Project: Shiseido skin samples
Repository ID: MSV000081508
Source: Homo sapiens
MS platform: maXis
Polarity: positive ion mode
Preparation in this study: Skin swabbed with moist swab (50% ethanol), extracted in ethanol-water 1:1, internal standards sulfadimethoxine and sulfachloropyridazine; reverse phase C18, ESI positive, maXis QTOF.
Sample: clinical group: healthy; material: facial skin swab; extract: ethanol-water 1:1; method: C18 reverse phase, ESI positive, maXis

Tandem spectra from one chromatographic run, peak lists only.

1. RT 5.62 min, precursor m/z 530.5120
103.0715=31,150.9822=33,159.0768=34,177.1063=31,247.9261=30,248.9141=28,290.9572=36,301.1767=35,302.8758=53,333.1843=43,341.2901=36,351.0745=30,389.7868=39,393.8793=46,395.2820=32,415.1968=31,418.9130=55,442.8186=46,466.1428=36,477.2934=30,483.0127=34,483.2054=45,488.0404=24,491.9758=38,497.4338=36,498.5095=61,500.0383=28,506.8036=36,507.5163=88,510.0091=40,510.5300=45,516.4838=40,524.3266=35,525.3492=25,527.2466=28,528.3286=100

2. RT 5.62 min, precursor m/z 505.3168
103.0755=82,116.0768=18,131.1010=23,133.0844=35,136.0795=18,147.1183=20,157.0838=16,161.1142=14,202.1052=14,205.1417=17,209.1185=22,245.1498=24,248.0829=17,255.1156=14,256.1552=18,274.1745=17,276.1551=25,299.9098=18,308.9098=17,329.9012=17,333.8519=20,369.8735=16,379.4136=24,408.9847=15,410.9849=16,443.8120=16,449.2870=19,453.9531=15,461.2865=15,475.9426=16,477.8401=17,487.0233=16,498.4828=27,502.8366=27,503.3210=27,505.3150=100

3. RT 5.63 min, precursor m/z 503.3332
89.0593=31,103.0771=66,107.0717=40,117.0923=42,117.1216=33,131.1078=59,133.0861=100,175.1297=70,205.1512=38,235.2161=36,238.1493=43,249.9071=38,271.1438=36,289.2568=32,311.9235=36,347.1746=31,360.3603=34,374.8102=34,386.3908=37,392.8242=28,394.8290=43,401.0508=30,406.9014=29,407.9785=33,411.3428=31,418.8920=45,419.2644=37,442.4906=57,446.8671=49,480.0178=35,486.2788=32,487.0193=34,487.1592=33,498.7153=33,501.3260=48

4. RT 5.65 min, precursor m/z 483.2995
104.1096=23,117.0921=32,149.1165=22,153.0867=22,177.1115=16,179.1138=28,183.0940=27,199.1692=26,204.0970=20,226.2409=21,267.0887=22,267.8465=19,284.8541=24,299.1824=18,310.9146=27,320.8754=21,375.8794=20,389.9042=18,397.1172=25,405.8492=17,411.9849=25,416.7742=21,417.2354=27,418.3167=22,428.8510=16,430.8517=21,434.8058=27,441.2460=20,442.0140=19,445.2764=20,449.8099=19,472.3056=27,481.2845=18,481.3056=22,483.2940=100

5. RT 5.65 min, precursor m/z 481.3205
103.0815=35,117.0910=100,131.1040=65,133.0841=52,147.0994=29,161.1153=27,163.1211=34,168.0815=32,187.1198=38,191.1257=31,199.0942=33,216.1353=41,227.1260=30,279.0212=30,285.1688=30,294.8235=30,302.1354=42,325.2243=28,336.0244=32,351.8740=33,353.6846=31,375.2119=40,415.2599=40,416.0720=45,417.2525=32,431.0002=27,440.1263=31,442.8035=33,447.8625=31,462.2774=41,464.8674=32,466.3204=39,478.3086=38,479.2909=31,479.7730=43,481.3207=37

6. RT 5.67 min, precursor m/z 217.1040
126.9809=10,165.0828=14,217.1030=100

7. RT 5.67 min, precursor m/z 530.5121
161.0973=27,211.1646=37,231.0843=16,303.3101=40,326.8053=22,327.2312=24,335.8168=27,339.9820=37,356.9763=30,358.0524=20,359.8033=26,376.9450=20,378.8778=25,391.1702=30,391.4650=40,404.4956=18,414.7813=19,419.8292=33,432.4803=34,440.3138=31,466.0119=37,467.9560=28,470.8379=31,472.1446=35,498.4995=100,498.5701=24,498.9944=31,507.4959=89,507.5408=25,508.0069=42,510.0095=24,510.4984=26,519.0163=33,519.3285=26,520.0136=20,528.3312=25

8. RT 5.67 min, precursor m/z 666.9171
103.0790=27,117.0904=11,131.1031=12,133.0842=37,147.1043=24,159.1136=10,175.1308=20,195.1144=17,219.1575=12,262.0272=10,308.8303=14,311.1829=11,358.2054=13,363.1591=11,381.2570=12,383.2609=10,387.2434=12,440.8386=11,441.4109=11,469.2997=11,476.2095=11,477.2664=13,495.4734=13,496.8098=18,504.3100=11,510.7531=11,516.1072=10,518.1105=13,579.3412=12,581.0690=12,593.7329=13,663.8207=11,663.9385=16,664.4931=13,665.4095=12,666.9143=100

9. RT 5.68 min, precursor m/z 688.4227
107.0721=16,115.0832=21,117.0878=14,118.0971=18,165.0947=22,191.1236=14,201.1661=15,329.1883=14,380.3750=13,388.8269=19,429.3214=13,450.3666=15,485.8661=19,486.2449=16,486.8026=14,492.2650=19,493.2673=14,506.8171=25,511.0089=13,513.3947=14,515.3553=13,518.2822=12,522.2885=16,524.9543=17,537.8757=13,538.8325=21,547.5124=16,574.7551=12,589.2247=15,598.9379=13,615.1162=16,627.9769=15,651.4061=14,685.4012=23,686.4045=13,688.4258=100

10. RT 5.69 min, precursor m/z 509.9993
101.0660=15,133.0832=10,187.0320=18,221.9473=9,229.9179=9,249.0084=11,249.0634=16,271.2048=10,281.3530=18,314.1402=11,321.9316=9,339.0849=8,354.2321=8,375.2051=13,383.8402=10,390.7598=10,410.8611=11,423.2279=9,433.1957=9,433.9578=11,442.4753=8,451.4888=12,454.7834=10,464.2131=9,480.4823=8,484.7857=11,484.9928=10,491.8214=12,492.7750=16,498.4806=24,499.0039=10,502.3770=11,507.4992=100,507.7183=11,507.9995=11,508.3006=34

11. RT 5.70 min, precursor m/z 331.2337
123.1163=5,163.0730=6,202.1060=4,211.0231=3,226.2132=9,237.0703=5,267.2017=6,270.2203=4,271.2053=100,272.2066=13,272.8893=7,297.1585=12,308.8838=9,312.9263=6,329.1867=4

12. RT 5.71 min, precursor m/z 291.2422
83.0889=9,95.0833=10,99.0857=6,112.1121=8,145.1760=2,147.1173=11,166.1054=9,166.1543=11,180.0758=13,193.1489=14,205.1933=5,209.1646=12,221.9014=10,221.9285=9,228.1180=7,231.2148=28,248.2328=17,252.9702=8,255.1974=1,257.2060=13,260.9131=8,267.2616=6,273.0395=14,273.0723=2,273.1408=10,273.1873=7,274.2147=1,289.1313=11,291.2410=100

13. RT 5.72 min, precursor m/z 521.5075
103.0755=22,148.1010=17,172.0212=20,184.0715=20,191.1337=20,216.1233=15,228.2319=18,240.2661=17,241.9177=15,246.9654=25,279.1761=27,307.8373=15,333.1573=18,338.3689=17,387.9906=21,388.8907=16,419.8406=15,420.2957=18,427.9368=15,428.8519=16,432.7625=17,442.4862=22,445.7475=28,451.0597=15,457.0203=26,480.4872=17,489.9837=19,498.5027=33,498.9933=25,499.4792=17,500.3915=17,507.5030=100,507.6682=16,508.0062=15,508.4934=40,519.0295=20

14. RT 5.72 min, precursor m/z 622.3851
103.0742=6,117.0883=8,137.0541=6,148.0802=5,165.1134=7,175.1276=6,213.1032=5,221.1405=5,256.1462=5,267.9296=5,268.9802=5,283.1305=6,289.6833=9,301.1360=6,333.8488=9,341.9984=6,342.1888=6,363.8347=5,383.1770=8,393.2768=6,414.9553=5,422.2464=5,436.2353=5,450.8475=8,463.2825=5,467.8221=5,473.1728=7,487.3441=6,488.8287=12,505.8486=7,551.3408=8,583.1619=6,614.3496=5,619.8729=5,620.4073=5,622.3862=100

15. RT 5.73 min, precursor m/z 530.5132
133.0852=41,134.0844=33,147.0997=35,168.9823=31,173.1208=55,180.1127=49,223.9382=50,229.9259=28,233.0672=35,238.0474=29,248.9977=29,252.8670=34,268.1374=38,268.9433=29,291.0786=55,299.2548=29,314.3494=36,321.9312=29,334.8573=48,338.0908=27,342.9152=33,428.8923=38,441.7267=44,453.9570=32,468.4678=39,498.4928=44,500.5512=43,507.4922=100,511.3409=45,511.5090=35,516.5025=37,519.0096=34,519.5092=44,528.1750=38,528.3167=39,528.9949=32

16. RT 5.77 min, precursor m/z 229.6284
185.0045=10,191.8729=18,200.0920=19,204.9641=27,207.0287=59,209.1157=28,211.2084=15,217.1078=16,218.1210=100,219.1287=39,228.1088=18

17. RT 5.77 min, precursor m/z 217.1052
180.9458=2,189.0159=4,201.1269=3,205.0215=7,206.9138=4,207.0235=10,209.1119=12,217.1038=100

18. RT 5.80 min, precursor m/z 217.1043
115.0065=8,134.0803=5,149.0850=5,151.9353=7,176.0466=8,191.1079=8,199.1792=5,207.0581=5,217.1035=100

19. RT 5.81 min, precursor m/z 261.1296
184.0971=8,200.2276=4,201.0571=9,228.8490=8,231.0537=14,231.1071=5,237.0600=10,243.1501=10,248.8607=4,257.1600=8,261.1295=100

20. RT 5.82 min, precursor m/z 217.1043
167.0254=20,197.9848=14,209.0705=8,215.0971=9,217.1041=100

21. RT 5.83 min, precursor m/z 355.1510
142.9379=12,163.0545=3,207.0350=3,267.1126=3,275.1880=3,297.2477=3,336.1810=4,338.1508=4,353.2081=5,355.1510=100

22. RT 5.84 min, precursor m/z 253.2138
97.0630=20,101.0601=31,215.9995=14,234.9785=6,235.9391=21,248.9049=18,253.2125=100

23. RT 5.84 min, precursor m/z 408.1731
99.1125=7,173.0150=10,214.9210=11,225.1435=9,231.2081=6,241.1528=12,243.1640=17,261.1759=6,269.1766=6,270.1783=6,277.1647=5,279.0032=9,287.1892=58,299.6791=6,303.1599=19,304.1578=10,305.0539=6,305.2057=13,321.1631=13,323.2089=7,325.2369=8,334.8658=6,335.1654=9,347.1391=8,361.1932=7,367.1465=37,368.1583=17,368.8914=7,376.7315=6,385.1067=12,385.1561=100,386.1565=6,391.3448=11,401.2386=7,403.1658=11,406.1599=10

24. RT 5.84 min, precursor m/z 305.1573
131.1099=8,214.2132=9,219.0575=3,263.9235=6,266.9425=5,285.9165=12,294.9162=1,298.1760=8,303.1908=4,305.1554=100

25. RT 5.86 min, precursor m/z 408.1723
187.1472=22,223.1338=19,223.9290=17,233.1015=30,236.0811=17,243.1565=14,259.1588=18,261.1791=14,269.1744=17,271.2775=12,285.1557=18,287.1907=24,288.1536=22,288.1933=19,303.1671=27,304.1601=17,304.3275=15,305.1967=13,321.1651=20,329.1253=15,338.9026=12,349.1287=26,350.1763=13,352.8720=21,367.1460=100,368.1454=12,368.8734=11,371.8891=11,383.1281=14,385.1557=82,385.2604=22,400.6988=11,404.1888=11,405.7713=13,406.2256=11,406.2919=13

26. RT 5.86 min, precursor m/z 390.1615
125.0195=14,137.0076=12,205.1698=16,223.1370=24,225.1520=21,240.2699=26,241.1435=19,243.1583=11,244.1650=28,251.0792=27,253.2137=11,254.2416=15,259.1169=11,259.1607=21,261.1737=27,288.1932=15,305.1984=50,308.8601=8,312.2471=20,312.9213=19,325.2102=15,332.8827=16,333.1476=24,333.8718=26,349.1345=13,363.1375=13,367.1390=24,368.1567=29,368.3521=16,370.8811=14,373.1287=17,378.0159=16,385.1540=100,386.1571=13,388.1407=23,388.2349=12

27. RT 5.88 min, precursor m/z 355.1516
101.0789=12,129.0516=10,167.0668=14,173.0799=8,189.1237=4,233.0755=10,236.8639=9,246.2520=2,259.0935=11,277.0997=8,296.2924=6,308.2933=5,326.6672=11,331.1942=10,339.8637=7,353.1754=7,353.2162=10,353.2660=12,355.1525=100

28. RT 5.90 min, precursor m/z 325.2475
143.0827=13,193.1936=10,223.1135=9,226.2125=100,226.2373=27,227.2222=3,249.1295=18,259.1510=12,277.0867=7,278.8839=10,281.2965=25,289.2508=12,293.9007=13,300.8787=21,302.0472=8,306.2444=9,308.9003=6,308.9242=11,309.2803=12,325.2492=62

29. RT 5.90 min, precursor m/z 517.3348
133.0842=4,168.0797=4,206.1447=5,229.0773=3,233.0736=6,254.1599=5,263.0270=6,263.2055=6,265.0214=5,286.3518=5,343.2069=3,350.2157=3,351.1342=3,353.2534=8,370.8738=6,383.2257=5,398.8439=3,416.8399=5,441.9527=5,446.8461=6,451.4695=3,453.3469=7,457.2781=3,459.2447=10,464.7896=4,468.8074=6,489.7728=4,492.9417=8,495.2625=4,507.2818=6,507.5001=15,507.9872=6,514.7946=4,515.2983=7,515.7927=5,517.3294=100

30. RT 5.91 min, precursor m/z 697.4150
133.0891=5,147.0970=5,189.1281=6,196.0906=5,249.1717=5,250.8592=6,263.0806=4,271.0910=5,311.2492=5,324.2558=5,331.0413=4,351.1599=5,378.9961=4,393.8544=5,401.2317=4,407.1794=4,450.2355=4,463.2261=4,488.7336=4,535.5908=4,538.3774=5,606.7395=4,613.2110=5,620.7570=5,624.8660=4,639.0453=4,662.8480=5,672.0818=6,675.1039=4,688.0504=4,693.3087=4,693.4352=10,693.9467=5,694.4525=8,695.4515=15,697.4147=100

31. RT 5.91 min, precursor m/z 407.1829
81.0308=16,117.0908=16,200.1595=10,207.0845=11,219.1371=14,224.1218=12,224.9297=14,227.2003=8,236.9297=13,279.0378=9,282.8507=15,304.1569=9,309.1487=8,321.1735=14,326.2083=10,338.1077=14,339.9126=9,341.4070=6,351.8243=13,355.2592=13,367.1218=8,367.1697=14,368.8828=17,369.9049=12,374.7315=11,385.1548=16,386.1610=12,386.8973=13,387.0431=8,387.1427=20,387.4467=7,388.8836=7,391.2995=10,401.1308=10,405.1658=27,407.1801=100

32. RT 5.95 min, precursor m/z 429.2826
120.0564=5,145.0508=5,158.9826=8,159.0974=5,163.1084=4,209.0676=3,272.8834=5,290.1035=3,294.8199=7,296.0212=4,303.1623=5,315.0146=5,321.8740=5,330.3853=5,338.2669=4,340.9792=7,343.3315=5,344.0485=4,348.8526=3,360.3687=7,363.2839=4,369.8656=6,372.2450=4,380.8654=3,381.8012=4,386.8874=4,391.1237=4,395.2723=4,405.1680=13,411.2590=3,411.4614=4,423.1661=4,426.3118=6,426.3582=3,427.3326=5,429.2769=100

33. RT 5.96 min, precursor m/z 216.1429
95.0843=80,97.1027=72,113.9851=72,133.9305=53,144.0321=85,157.0841=100,160.0233=19,172.9690=19,180.0550=72,181.0539=54,194.9409=88

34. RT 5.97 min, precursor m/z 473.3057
109.0992=4,192.0741=2,232.8579=3,261.0857=2,272.8934=4,277.0904=3,282.2766=4,292.8972=3,293.1761=2,319.1461=5,337.1042=2,342.2958=3,353.9707=2,360.9469=2,361.1310=3,371.1734=4,376.7583=3,387.8499=2,405.1695=2,411.1663=2,431.1787=2,445.2094=3,449.2449=3,452.7203=3,453.2614=3,460.4680=4,467.3181=3,468.2530=2,470.3476=44,471.3483=49,473.3073=100

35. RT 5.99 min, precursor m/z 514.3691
89.0608=1,149.1364=1,170.0345=1,173.0754=1,217.1029=1,233.0633=1,239.1478=1,241.0671=1,244.8740=1,249.1060=1,253.9065=1,265.2443=1,290.9045=1,301.2117=1,306.9165=1,309.2829=1,342.3054=2,363.1503=1,383.1639=1,386.3269=1,395.4607=1,408.8791=1,426.8354=1,430.3499=1,434.2412=1,435.8509=1,440.1440=1,454.3738=1,456.7050=1,474.9648=1,497.3534=1,497.9350=1,506.0760=1,512.1848=1,512.8066=1,514.3703=100

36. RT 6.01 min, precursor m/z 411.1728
219.0480=5,225.1482=9,225.1738=5,231.1188=3,233.0712=3,241.1513=5,243.1604=7,244.1627=4,245.1680=4,249.2162=4,259.1595=4,261.1410=4,261.1719=13,261.2230=4,264.8544=4,269.1387=4,279.1731=6,280.1943=4,281.1212=4,287.1908=9,305.2024=5,306.2037=8,323.2230=4,331.1522=5,331.2130=12,332.2397=6,349.2317=17,369.8723=3,387.0246=5,391.2022=4,393.1617=34,393.3244=4,393.4627=4,394.1627=4,395.1624=5,411.1705=100

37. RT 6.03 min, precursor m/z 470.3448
103.0703=4,109.1021=15,111.0701=7,233.1017=20,239.1493=16,257.1836=9,267.9848=19,298.2712=22,317.1823=15,331.2116=20,331.2375=15,338.2698=3,371.1768=17,391.1768=11,420.9634=12,422.2196=13,427.1516=14,429.1849=16,432.9407=3,447.3468=4,448.3707=4,449.9850=13,450.2997=14,451.1217=12,452.1032=12,452.5067=4,454.1981=8,468.3208=48,470.3449=100

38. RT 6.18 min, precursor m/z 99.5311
79.0171=100,88.0248=85,88.0934=22,97.0296=84,98.0257=41

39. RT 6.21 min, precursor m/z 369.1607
106.0842=8,123.0802=11,136.9249=13,154.9325=15,156.9359=9,172.9411=31,173.0945=8,173.1281=7,189.0471=6,190.9511=48,199.0917=17,207.0590=9,208.9713=8,210.9610=7,211.0864=18,213.1148=9,214.8602=7,227.0676=7,233.0684=7,234.0750=14,242.1113=19,243.1727=6,271.1876=7,272.7705=10,272.8319=8,282.1796=6,288.1835=7,300.9140=6,308.9087=7,351.1329=24,351.1610=15,352.1491=7,354.3430=8,367.1809=7,367.2747=6,369.1644=100

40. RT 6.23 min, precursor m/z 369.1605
136.9237=19,154.9326=16,156.9645=6,157.0835=8,159.1221=12,172.9416=54,190.9516=39,199.0942=44,207.0597=7,208.9627=24,211.0873=12,227.1438=10,228.8974=6,233.0791=5,234.9237=13,242.1145=11,247.0625=9,251.0762=14,253.1854=6,256.8962=13,263.0804=6,264.1138=13,283.2585=13,289.2156=10,290.8438=10,295.1049=5,308.8632=7,333.1554=13,346.8763=7,350.2421=17,351.1205=6,351.1555=30,352.1618=7,369.1612=100
